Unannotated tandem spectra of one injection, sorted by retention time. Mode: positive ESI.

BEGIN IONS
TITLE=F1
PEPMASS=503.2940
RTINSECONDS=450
120.0965 24
202.0515 23
207.1095 20
215.0495 19
230.1641 52
273.1703 23
275.1583 21
288.1548 31
305.1416 38
318.1425 23
323.1161 19
336.0865 38
341.2594 23
358.1832 21
358.2905 40
365.1819 22
388.3092 35
410.6621 48
421.4895 20
422.1065 23
425.2344 20
450.3713 21
453.7381 23
457.3235 23
485.2514 20
485.2765 20
498.5963 21
503.2917 100
END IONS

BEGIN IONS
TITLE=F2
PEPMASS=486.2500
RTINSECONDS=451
106.1121 26
111.0505 32
111.0874 26
137.0637 33
146.0826 79
147.1105 37
152.1530 38
159.1234 46
201.1316 27
207.0684 38
216.1752 27
255.0700 27
265.1116 100
278.1944 31
303.1138 32
303.1603 34
311.1958 36
348.0684 32
354.1774 64
399.2251 32
404.1538 51
410.2453 36
428.2749 36
428.3529 37
445.2123 30
445.2511 37
457.2663 37
468.2288 33
END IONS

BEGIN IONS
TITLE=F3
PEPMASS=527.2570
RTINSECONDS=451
115.0979 54
139.1217 56
142.0497 44
157.0639 36
165.0680 52
209.1483 42
242.0882 34
245.0513 100
245.1140 42
249.1434 42
264.1676 34
275.1125 59
280.1390 40
285.1807 52
307.1614 52
323.1861 36
348.1575 36
357.1819 79
360.1601 39
397.2268 40
400.2956 43
414.2353 36
421.2591 34
440.2839 34
453.3640 56
484.2880 36
499.2457 46
499.2676 39
END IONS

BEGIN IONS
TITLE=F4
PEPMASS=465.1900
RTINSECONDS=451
107.0905 60
110.0644 60
204.0764 57
207.1363 65
228.0978 81
229.1243 75
233.1187 81
235.0957 68
237.1134 56
245.2022 100
251.1270 79
258.2232 56
276.1364 65
277.1445 63
291.1360 52
292.1206 54
294.2462 52
312.1352 52
327.1418 57
336.1071 70
365.1277 57
375.1831 52
403.2436 68
425.0851 83
425.2399 78
439.2322 57
447.2293 86
447.2880 67
END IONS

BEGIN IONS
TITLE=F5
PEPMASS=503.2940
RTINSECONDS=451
136.0548 59
152.0987 56
159.0821 44
191.0866 52
207.1445 55
217.1713 48
251.1007 100
261.1323 55
262.0452 53
286.1482 47
304.1911 55
313.1465 55
322.1743 53
341.6818 55
345.1339 52
346.7042 55
353.3170 94
376.2536 50
384.1961 45
432.2484 82
441.2766 77
445.2576 97
462.1441 52
463.2526 50
467.2517 61
485.3367 45
486.3216 97
486.3512 67
END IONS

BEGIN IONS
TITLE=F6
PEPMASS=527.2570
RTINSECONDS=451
143.1137 31
147.1212 32
149.0378 36
203.1012 26
216.1029 49
244.1167 44
259.1086 26
297.1412 28
302.1386 29
335.1713 33
359.1541 29
363.1153 36
363.1769 27
393.1297 30
394.1956 41
420.7690 54
436.0316 30
450.2307 28
452.0907 28
456.2250 36
481.2581 30
483.2447 38
487.1881 32
500.7612 26
504.3744 61
510.2024 26
519.2657 62
519.2949 100
END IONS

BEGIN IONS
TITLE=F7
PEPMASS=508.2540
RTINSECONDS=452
154.0649 18
156.0936 15
189.1340 23
191.0998 23
207.0976 18
217.1097 23
239.1021 29
251.1203 29
277.1487 32
281.2146 19
300.1884 21
309.1815 30
337.1670 15
340.1606 18
379.2165 24
386.1584 17
410.0678 15
431.1495 17
433.1644 21
446.3004 25
447.2669 21
449.2739 18
461.3223 18
478.8127 15
490.2124 26
490.2430 21
491.2386 18
508.2533 100
END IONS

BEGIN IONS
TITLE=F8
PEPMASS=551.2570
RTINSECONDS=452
168.1010 14
193.1282 30
220.1353 16
230.1532 21
254.2585 15
262.1439 35
270.0748 13
287.1159 14
287.1303 20
307.1960 16
350.1506 21
362.1988 16
374.1969 16
377.2063 18
409.1726 14
411.2889 17
422.9953 20
452.1766 14
462.2468 21
467.2698 17
506.2545 14
530.8246 13
533.2963 15
534.2065 15
534.2738 14
534.2949 28
542.7880 21
551.2591 100
END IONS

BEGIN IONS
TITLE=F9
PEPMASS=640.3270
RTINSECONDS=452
112.1159 41
133.0659 39
135.0799 68
163.0751 92
179.1129 77
184.1135 72
237.1122 51
307.1969 39
359.1516 49
371.6794 56
405.1671 44
445.7541 86
452.1560 72
486.7461 80
488.6643 83
496.7659 89
500.5172 100
508.2827 62
509.0951 42
511.2670 70
531.3712 56
538.5923 51
554.2214 63
580.3345 87
599.2742 93
615.3295 76
621.7937 45
623.3537 84
END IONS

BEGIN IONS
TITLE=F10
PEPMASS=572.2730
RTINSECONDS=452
89.0605 38
123.0802 36
127.0791 36
157.0594 49
207.0653 49
207.1540 71
211.1120 39
227.1332 57
243.1063 50
296.2262 68
323.2408 71
336.1631 94
338.1824 53
363.6802 49
391.1279 40
404.3169 42
483.2794 38
486.2541 40
488.2925 40
498.1945 46
510.2736 46
514.2841 42
515.2866 75
535.1668 53
542.3313 49
544.7955 100
554.3769 65
555.2763 56
END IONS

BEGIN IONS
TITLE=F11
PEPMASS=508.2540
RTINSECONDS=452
107.0503 9
109.0673 9
163.1053 11
207.0737 11
207.1111 9
209.0850 11
224.1787 11
229.0864 10
248.1523 16
249.1128 12
252.1220 16
260.1614 11
305.1691 10
309.1686 11
340.1504 11
354.2065 10
380.1603 16
385.8211 10
391.1534 11
410.2408 9
418.2792 11
439.7581 16
449.3023 34
465.1888 14
465.2933 9
465.3185 14
467.3010 9
508.2567 100
END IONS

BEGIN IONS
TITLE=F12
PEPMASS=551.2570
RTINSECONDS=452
107.0742 25
133.0895 43
135.0833 29
161.0903 36
164.1090 26
177.0342 66
198.1080 34
205.1279 29
213.1536 26
251.0941 28
264.1767 34
265.1030 100
265.1212 94
295.1429 30
362.2160 36
393.2231 33
424.2192 31
424.7282 29
425.2683 52
452.3010 29
455.2414 29
456.1645 25
469.1509 26
470.1414 26
476.2917 29
490.2820 24
509.2819 39
533.3306 40
END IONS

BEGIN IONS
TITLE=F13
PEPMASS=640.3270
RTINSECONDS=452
105.0730 19
109.0700 21
177.1345 19
212.7940 18
223.0710 19
236.1709 19
243.0993 30
246.1535 28
266.1379 20
276.1619 20
319.1529 28
345.1820 25
349.1004 23
353.1570 21
355.2822 24
392.1326 20
409.2123 26
452.1884 22
453.2345 20
482.2407 23
492.8025 20
499.2210 34
546.6812 20
559.1116 20
559.1860 19
622.2401 20
622.2961 28
640.3260 100
END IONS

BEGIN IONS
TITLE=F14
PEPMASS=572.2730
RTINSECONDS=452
99.0526 38
131.1151 60
165.1620 42
189.0588 52
261.1665 51
300.0407 36
316.1210 73
332.1120 35
337.2361 75
339.0918 35
347.1077 45
361.1164 37
364.2894 49
383.2299 37
398.1292 40
459.2042 58
464.1283 100
464.2071 36
493.2222 40
496.2707 37
524.3024 63
531.2770 37
544.2575 48
547.1629 36
554.3423 83
554.4312 37
556.2689 40
563.7917 46
END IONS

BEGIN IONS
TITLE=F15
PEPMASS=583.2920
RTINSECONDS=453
133.0831 8
163.8908 10
221.1457 12
240.1756 21
253.1477 10
261.1518 7
265.1022 9
280.1264 9
333.1383 7
333.2104 9
339.1773 11
352.0646 7
395.2049 14
421.3021 11
438.9038 9
475.1465 10
485.3209 12
490.2295 8
524.2330 21
525.2988 14
537.3190 15
543.1528 100
544.1673 8
548.2310 10
552.2435 19
554.7937 7
562.2927 11
573.8167 8
END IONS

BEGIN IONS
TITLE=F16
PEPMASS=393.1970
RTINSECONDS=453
78.0422 21
121.0972 22
123.0872 26
154.0500 28
157.0866 22
197.0740 44
197.0851 45
207.1468 31
211.0981 28
215.0677 30
252.0971 29
255.1277 23
264.1060 35
278.2137 18
282.1314 24
289.1796 24
307.2086 21
308.3120 19
328.1275 20
335.1743 20
335.1854 100
335.2011 28
336.1542 21
348.2181 40
352.2108 26
353.1613 18
356.1752 34
375.2560 24
END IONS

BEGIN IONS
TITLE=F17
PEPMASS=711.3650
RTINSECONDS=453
153.0535 10
211.1412 6
219.1047 8
223.0969 11
334.2731 7
367.1733 8
381.2356 22
390.1948 12
402.2764 8
429.2000 9
449.2447 7
453.7525 7
491.2219 8
521.4253 7
522.8692 7
567.2632 9
594.3171 7
625.3176 23
630.1183 8
630.3457 17
637.2559 9
673.2770 24
684.3669 9
694.1889 12
695.4438 7
695.7418 9
704.7299 7
711.3615 100
END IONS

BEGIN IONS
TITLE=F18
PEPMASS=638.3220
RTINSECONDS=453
127.0777 59
136.0430 47
145.1023 51
149.0691 49
182.0946 66
245.1107 57
282.1569 87
285.2657 62
305.1324 57
313.1828 49
337.1380 50
358.1823 72
383.1903 50
383.2129 50
395.1710 47
395.8605 61
409.1890 61
437.4497 100
444.8653 68
452.2178 62
469.1006 70
505.0972 62
526.7894 54
562.3362 59
567.0454 61
579.2897 67
618.2776 57
620.4094 55
END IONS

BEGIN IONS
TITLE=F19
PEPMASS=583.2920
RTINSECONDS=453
99.0827 8
141.0738 9
142.0478 6
187.1145 12
207.0620 7
211.0996 13
213.1129 7
220.7993 8
239.1781 7
260.9875 10
316.1611 9
391.0246 7
393.7914 6
395.2151 12
396.2135 7
409.2283 8
412.7024 9
420.1738 7
438.2057 9
452.3008 7
510.2773 7
512.7621 7
532.2742 11
543.1470 100
565.2600 11
565.3494 12
573.2900 8
574.3655 7
END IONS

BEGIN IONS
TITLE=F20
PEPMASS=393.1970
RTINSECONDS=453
110.1029 15
118.0772 23
119.0922 19
128.1420 16
135.0840 27
146.0671 29
147.1207 20
147.1326 15
155.1012 22
161.1352 31
165.0497 21
195.1073 38
197.0768 52
211.0364 18
219.0437 17
237.1083 24
237.1591 24
255.1290 28
265.1619 25
285.0894 17
287.1851 21
311.2012 24
320.1793 22
321.1750 18
322.1160 15
335.1830 100
335.2124 21
336.1963 25
END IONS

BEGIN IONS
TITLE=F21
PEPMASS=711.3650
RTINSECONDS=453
284.2142 31
288.1519 33
346.2503 28
353.2025 27
361.2215 40
405.2656 48
456.1555 25
482.2454 25
483.2546 28
488.5814 30
493.8712 38
505.6693 30
521.1591 36
523.7799 25
532.2316 37
553.3481 100
582.4752 31
590.2314 45
614.2491 32
634.4440 31
635.0414 34
646.3658 44
646.8106 34
653.8303 26
677.3257 57
683.2012 30
694.3606 43
702.8708 69
END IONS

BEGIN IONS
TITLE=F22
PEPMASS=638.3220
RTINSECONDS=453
173.1175 95
174.1537 48
179.1030 40
181.1293 47
184.1420 52
195.1362 40
208.0619 44
231.1460 57
247.1328 43
307.2000 52
310.2915 44
335.0850 44
362.2685 89
457.2267 47
459.2295 44
466.2938 49
476.2212 43
495.6955 56
521.2298 65
532.1994 45
545.2993 44
553.8461 47
557.8426 89
565.2717 52
589.2683 52
609.3225 52
629.8398 100
630.3087 60
END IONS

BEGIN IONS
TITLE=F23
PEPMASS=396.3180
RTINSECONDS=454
107.0853 5
110.0363 3
140.1068 11
151.0742 3
158.0939 3
158.1180 6
161.0926 4
164.1087 5
165.1389 9
178.1339 3
181.1315 3
190.0926 4
203.1456 5
220.1704 3
240.1978 100
241.2051 8
250.1290 3
255.1188 3
258.1274 4
305.2687 4
309.1309 3
316.0735 3
328.2836 4
335.1608 3
351.2860 3
355.1136 5
355.1981 3
369.1712 4
END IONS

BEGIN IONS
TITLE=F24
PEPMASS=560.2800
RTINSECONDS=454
86.0923 51
112.1100 76
125.0976 67
139.0763 59
148.0733 100
169.0868 43
207.0644 69
220.0709 59
240.1971 53
278.1969 49
288.1011 59
375.2111 51
397.1944 70
414.2231 80
456.6863 67
458.7223 57
460.1896 57
468.5188 59
482.2801 90
488.3207 53
500.2799 61
525.1817 44
526.3040 50
529.1086 49
530.7737 80
531.7797 51
551.1046 67
551.2996 67
END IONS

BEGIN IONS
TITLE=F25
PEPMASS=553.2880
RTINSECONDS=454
207.0961 7
223.1490 6
258.0863 5
265.1070 4
266.0354 4
277.1773 5
279.1888 4
319.2028 8
339.1465 5
344.1886 4
345.1428 5
367.2184 5
384.2707 6
385.4212 4
426.2355 5
447.2400 4
452.2097 4
460.2339 4
465.2854 4
470.2649 4
481.2898 6
512.2411 4
517.3110 4
519.2740 4
525.3089 4
526.7226 5
535.2583 4
553.2825 100
END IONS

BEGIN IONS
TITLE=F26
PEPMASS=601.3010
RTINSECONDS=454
97.0679 41
215.1894 55
251.1438 32
264.1631 39
273.0473 30
277.1032 38
291.1559 29
307.1899 73
333.1411 49
347.1157 39
363.1397 40
397.0102 32
417.2357 41
439.7254 31
442.2382 37
445.7349 48
482.3295 43
486.7616 32
504.8437 59
542.2845 71
542.3150 45
561.3128 40
572.7959 60
572.8091 32
579.3188 100
583.8437 31
592.3064 43
593.3947 33
END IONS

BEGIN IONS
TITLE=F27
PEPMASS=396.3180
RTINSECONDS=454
95.0869 10
95.0937 14
123.0374 6
123.0832 7
135.0817 12
136.1222 8
140.1087 12
158.1188 11
165.0918 9
177.0692 7
183.0919 14
193.1346 6
219.1363 6
221.1409 7
229.0878 12
240.0003 12
240.1965 100
241.1922 11
241.2060 27
255.1081 12
283.1223 5
285.1497 7
314.1505 10
314.1947 10
323.1477 7
333.2494 10
355.1943 15
357.1645 7
END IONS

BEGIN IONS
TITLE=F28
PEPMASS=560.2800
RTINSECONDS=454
89.0619 47
99.0466 48
125.0619 45
153.0535 31
161.1389 47
179.1020 51
230.1227 46
270.1871 45
286.1423 33
295.2492 42
306.1753 38
346.1752 100
357.1636 65
360.1283 38
401.1909 65
427.3076 49
437.2295 55
446.1861 32
455.2387 31
512.3378 33
515.7453 45
519.2741 37
519.2992 43
531.2786 53
542.3378 41
543.2534 41
544.3044 33
552.7949 80
END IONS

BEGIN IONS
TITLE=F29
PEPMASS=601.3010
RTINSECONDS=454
69.0757 5
135.0826 5
137.0977 4
146.0755 3
162.1426 7
177.1088 3
181.0899 3
231.1539 3
266.1155 4
333.1709 4
349.2019 3
363.2169 4
385.7076 3
435.1998 3
441.2387 4
470.7657 3
507.1643 3
511.3354 3
539.3048 4
545.6710 6
560.1312 3
560.1870 4
561.2792 3
563.1765 3
572.3000 7
583.3054 5
585.2918 3
601.3099 100
END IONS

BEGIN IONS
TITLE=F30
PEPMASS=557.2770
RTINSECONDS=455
89.0650 28
177.1172 53
179.0761 27
211.1373 71
217.1236 32
235.0968 26
242.1422 34
261.0958 25
265.1113 37
275.1423 38
296.1594 30
305.1505 44
323.1852 26
353.1855 37
368.6812 100
390.2122 38
461.8157 29
486.2028 25
492.9059 25
526.2345 26
526.7306 32
528.7822 75
529.2473 29
530.8634 33
535.2753 35
541.8510 54
548.2900 40
548.7762 41
END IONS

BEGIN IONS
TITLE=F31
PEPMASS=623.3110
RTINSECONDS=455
143.1110 37
192.1113 40
193.1503 65
227.1019 100
231.1402 31
236.1579 70
249.1100 31
303.2167 49
320.7646 37
387.0978 31
390.2563 31
396.7875 35
405.0758 31
420.1595 77
452.7386 51
454.2170 48
460.7438 31
475.3521 37
479.8554 48
496.7847 36
537.3375 52
538.1558 42
538.2979 33
582.3091 50
582.3287 58
583.3051 32
605.3052 44
614.3215 53
END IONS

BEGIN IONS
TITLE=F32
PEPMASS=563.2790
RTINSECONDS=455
179.0923 7
183.1605 7
198.0402 9
227.1110 8
243.1398 8
266.0930 11
295.1320 12
295.2020 7
299.1193 11
309.0767 8
310.2060 7
332.1950 9
335.2932 17
347.1377 13
351.1570 13
389.2144 10
391.1752 8
407.2475 9
411.1506 11
415.2411 7
435.3335 7
437.2757 7
475.2296 17
476.2489 9
494.2525 9
523.2466 8
558.3146 11
563.2708 100
END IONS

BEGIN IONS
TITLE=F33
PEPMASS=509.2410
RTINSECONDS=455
114.0955 23
119.0879 18
175.1179 28
179.0673 22
187.1159 13
191.1171 27
207.0682 16
211.0685 23
212.0698 13
235.1019 28
241.1654 16
261.1570 13
265.1027 20
265.9958 15
277.1381 15
295.2123 15
350.2198 20
363.2179 22
374.8250 19
388.1922 14
392.2927 16
421.3129 12
428.2141 17
429.1431 12
491.2892 12
492.2836 14
492.3317 21
509.2444 100
END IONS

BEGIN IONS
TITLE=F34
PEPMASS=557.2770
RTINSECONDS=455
99.0530 52
111.0886 30
117.0767 38
155.0786 62
215.1302 64
219.1106 35
234.1188 44
254.2113 28
261.1491 40
286.1806 41
290.0821 28
296.1867 36
313.2861 42
334.7322 28
335.2030 28
373.1745 42
373.6835 26
374.6865 32
399.2000 45
430.2846 28
439.0727 28
463.2078 44
517.2362 93
521.2678 28
527.3109 31
528.2811 56
528.7792 65
529.2661 100
END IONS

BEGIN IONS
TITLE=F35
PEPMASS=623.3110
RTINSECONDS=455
207.0692 5
270.1627 8
294.1360 6
295.1602 12
325.1270 7
328.1759 5
335.1364 6
348.1541 5
374.2206 5
382.2619 6
386.7123 7
429.2762 9
439.8450 10
441.1259 5
456.2814 6
469.2296 5
489.9899 10
509.3609 6
555.6412 7
556.2233 6
563.2762 6
566.4066 5
582.2981 7
594.2828 6
606.2936 7
606.3687 7
612.3359 7
623.3188 100
END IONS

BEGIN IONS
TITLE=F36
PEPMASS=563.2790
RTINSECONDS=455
93.0755 51
114.0924 53
133.1045 100
181.0434 54
217.1360 76
240.1196 50
242.0950 85
283.1548 69
334.2541 65
343.1185 100
350.6570 54
360.1957 78
361.1707 53
361.2158 63
367.1728 49
371.8437 66
395.1823 75
409.1406 49
417.2364 60
423.2466 65
440.4797 69
448.2897 78
450.2305 79
456.7622 50
520.2621 57
531.2610 60
540.3224 50
546.3226 57
END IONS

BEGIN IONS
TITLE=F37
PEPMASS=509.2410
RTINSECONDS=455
163.1137 35
188.1125 20
205.1255 32
241.1380 40
277.1325 28
278.1838 28
317.0668 26
321.2200 26
323.1131 20
335.1945 20
339.1311 25
346.1389 31
347.1515 28
357.1815 50
357.7133 23
359.1928 20
367.1852 31
381.1389 26
382.2789 37
391.2092 21
437.7228 20
445.2251 24
447.3657 38
464.2437 41
468.2061 25
492.2687 48
493.1920 28
509.2380 100
END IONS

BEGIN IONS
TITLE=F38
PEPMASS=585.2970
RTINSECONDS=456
124.0858 20
166.1252 21
189.0440 31
203.1203 22
207.0695 39
209.1126 31
216.1049 33
256.0977 23
304.1497 27
324.1599 21
324.2332 18
335.2232 100
336.2415 22
360.6713 18
367.1790 21
389.2360 18
401.7445 22
441.0934 26
443.2473 40
455.1839 23
479.7620 26
536.7926 26
539.3066 21
544.2169 21
545.1350 22
557.2833 30
568.7961 22
578.3041 26
END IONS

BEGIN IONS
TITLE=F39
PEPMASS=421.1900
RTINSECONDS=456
123.0802 54
149.0236 53
163.0760 76
166.1185 58
195.1060 42
209.0842 38
211.0572 79
221.0810 67
230.7816 45
231.1355 91
239.0925 38
265.1794 59
279.1181 58
279.1273 82
297.2093 60
301.1515 74
312.1863 73
319.1651 42
339.1237 79
359.2585 77
361.2048 60
363.2126 60
363.2325 62
372.1348 40
375.2125 53
375.2269 55
403.2411 100
421.1867 77
END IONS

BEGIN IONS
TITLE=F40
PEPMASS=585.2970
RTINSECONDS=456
99.0398 22
99.0485 47
213.1171 35
241.1245 19
273.0746 91
287.1332 19
297.0423 31
317.1333 21
323.2540 19
324.1552 23
329.1714 23
335.2135 100
336.2142 27
336.2407 23
348.2520 59
363.2480 21
405.1599 20
436.2337 32
473.9559 27
479.2260 30
481.7672 19
497.3140 22
503.9747 22
527.2253 25
538.2532 20
545.1470 20
567.2813 25
568.4131 35
END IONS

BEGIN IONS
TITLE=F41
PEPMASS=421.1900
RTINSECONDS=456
109.1052 36
111.0688 56
123.0840 100
154.0589 58
159.1124 43
168.0650 43
193.0859 40
200.0966 39
207.0949 35
211.0580 60
211.0657 57
217.1414 38
231.1396 38
233.1126 43
237.1079 43
239.1105 44
243.2000 38
262.9679 35
275.1641 42
287.0823 48
333.2431 67
333.2534 70
339.1297 84
359.2639 37
361.1933 53
375.2500 77
403.1983 44
403.2523 49
END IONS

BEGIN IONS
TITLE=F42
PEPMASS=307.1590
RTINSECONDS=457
58.0763 39
59.0517 38
98.9916 33
117.0670 41
124.0399 44
125.0251 62
136.0556 35
137.1303 40
138.0696 32
147.1259 59
159.0437 32
159.1169 63
161.1279 46
163.0060 55
169.1031 93
179.1320 33
181.0373 37
187.1426 33
193.1366 33
194.0431 38
203.1511 37
211.0879 35
219.0011 35
220.9249 100
226.0959 54
226.2141 57
265.1896 56
289.1830 54
END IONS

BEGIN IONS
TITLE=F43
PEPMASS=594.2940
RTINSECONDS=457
107.0892 12
135.0867 8
184.1478 8
207.0648 9
207.0731 8
216.1346 11
260.8911 14
265.1631 11
309.1396 16
320.1846 8
323.1522 9
323.1920 14
335.1478 7
339.1715 8
349.1626 12
354.7427 11
369.2115 9
396.2075 11
407.2026 8
446.1600 7
458.2251 9
466.7940 8
548.2659 12
565.2524 10
575.8315 12
576.4025 12
577.2520 10
594.3011 100
END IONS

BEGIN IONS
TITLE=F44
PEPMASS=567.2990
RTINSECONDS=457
133.0871 15
135.1198 10
149.0731 10
176.1188 8
177.1134 14
185.1025 9
197.0791 9
207.0668 10
251.1063 11
253.1128 9
260.0967 9
289.0692 17
323.1001 10
339.1202 14
355.0533 8
358.1844 14
365.1520 10
398.1671 11
411.2376 10
468.2302 12
495.2428 13
502.0986 12
503.2258 9
504.1203 9
516.2897 10
523.3035 25
525.2753 10
567.3054 100
END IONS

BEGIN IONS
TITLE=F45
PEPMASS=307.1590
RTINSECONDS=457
67.0544 69
84.9663 38
91.0521 84
93.0684 69
93.0779 100
99.0575 48
131.0082 39
135.0812 63
159.1108 41
167.1138 41
170.0488 44
175.1381 95
177.1264 44
178.0211 41
199.1185 66
208.9467 45
209.1371 41
219.1356 39
220.1080 48
248.2163 41
249.0717 53
249.1494 77
249.1667 66
251.1684 94
252.1060 41
267.1157 41
267.1304 59
289.2355 42
END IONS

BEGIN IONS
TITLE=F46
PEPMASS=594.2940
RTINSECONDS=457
99.0451 38
165.0600 47
167.1170 56
213.1398 45
265.1163 100
271.1305 38
279.1250 49
352.0814 42
360.2408 55
375.2170 54
386.1105 69
406.2080 60
433.2429 55
464.2151 51
480.7055 41
504.9406 41
522.2142 92
522.7655 55
547.2350 40
549.8284 45
551.3207 38
565.2814 62
566.7888 99
569.3227 74
572.2898 50
576.3297 69
577.3654 50
585.7936 54
END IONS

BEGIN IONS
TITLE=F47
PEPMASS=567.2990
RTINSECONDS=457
145.0728 45
161.1064 37
177.0778 34
189.0275 52
205.0847 51
221.1225 56
228.2048 55
287.1085 33
307.1534 60
309.1461 48
317.0980 34
323.1319 74
331.1749 35
333.1760 38
413.1323 49
419.1658 69
431.2277 51
435.2240 38
443.0583 35
451.7618 69
463.2071 36
481.2656 100
504.4029 42
521.2104 41
527.8146 40
531.2562 40
546.1234 67
547.3398 39
END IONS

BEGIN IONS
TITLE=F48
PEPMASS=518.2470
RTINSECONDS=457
91.0614 39
109.1017 42
175.1023 31
188.1188 31
191.0623 28
257.1213 31
259.1298 39
279.1257 27
283.0919 55
308.1225 35
317.1586 31
317.1885 100
321.1787 51
336.1267 41
361.2499 30
368.0229 34
395.1538 49
403.2151 28
449.7218 29
455.1975 36
472.2804 26
473.1823 29
484.3403 40
491.7091 41
495.2601 52
495.4898 27
501.2264 52
501.3082 38
END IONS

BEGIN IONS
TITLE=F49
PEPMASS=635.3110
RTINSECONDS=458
114.0948 98
161.1405 85
191.0779 52
207.0536 95
207.0629 74
215.1473 58
217.0878 92
221.1170 50
239.1691 69
245.1635 58
261.1518 68
346.1774 55
363.1243 61
394.0080 56
405.1785 65
417.2342 52
423.2287 79
448.4897 50
449.2765 50
460.7182 60
534.3062 71
535.2920 73
549.2329 100
549.2776 69
553.3394 63
570.8140 63
584.2875 56
605.8210 74
END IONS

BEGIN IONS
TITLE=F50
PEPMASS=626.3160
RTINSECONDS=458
113.0633 36
136.0547 38
187.1473 31
207.1087 37
214.1376 39
265.2006 26
267.0978 26
278.1866 37
281.1948 36
283.1585 37
291.1705 29
304.2177 43
308.2268 39
340.1098 33
364.1873 27
398.1655 29
402.2579 30
439.1600 33
473.7013 100
481.2636 28
508.1963 27
510.3102 29
547.3418 50
548.2165 36
589.7648 44
598.3124 32
609.3861 34
624.7945 41
END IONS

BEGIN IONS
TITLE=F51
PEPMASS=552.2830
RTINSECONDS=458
107.0496 10
124.0820 14
133.0902 16
135.0875 10
138.1409 22
161.1347 9
191.1520 10
237.1046 11
238.1217 8
244.2440 11
249.1106 10
252.1227 14
265.0966 16
267.1170 8
278.1573 12
368.1506 10
381.7823 9
403.1631 8
417.2055 11
471.2774 8
475.2648 13
517.2139 10
527.2512 13
530.4464 12
533.2824 11
534.3185 9
535.2462 10
552.2851 100
END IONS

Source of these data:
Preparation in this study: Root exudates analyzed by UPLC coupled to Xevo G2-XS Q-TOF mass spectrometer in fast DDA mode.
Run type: pooled QC
Data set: CoverCrop RootExudates LCMS/MS DDA
Tags: cover crops
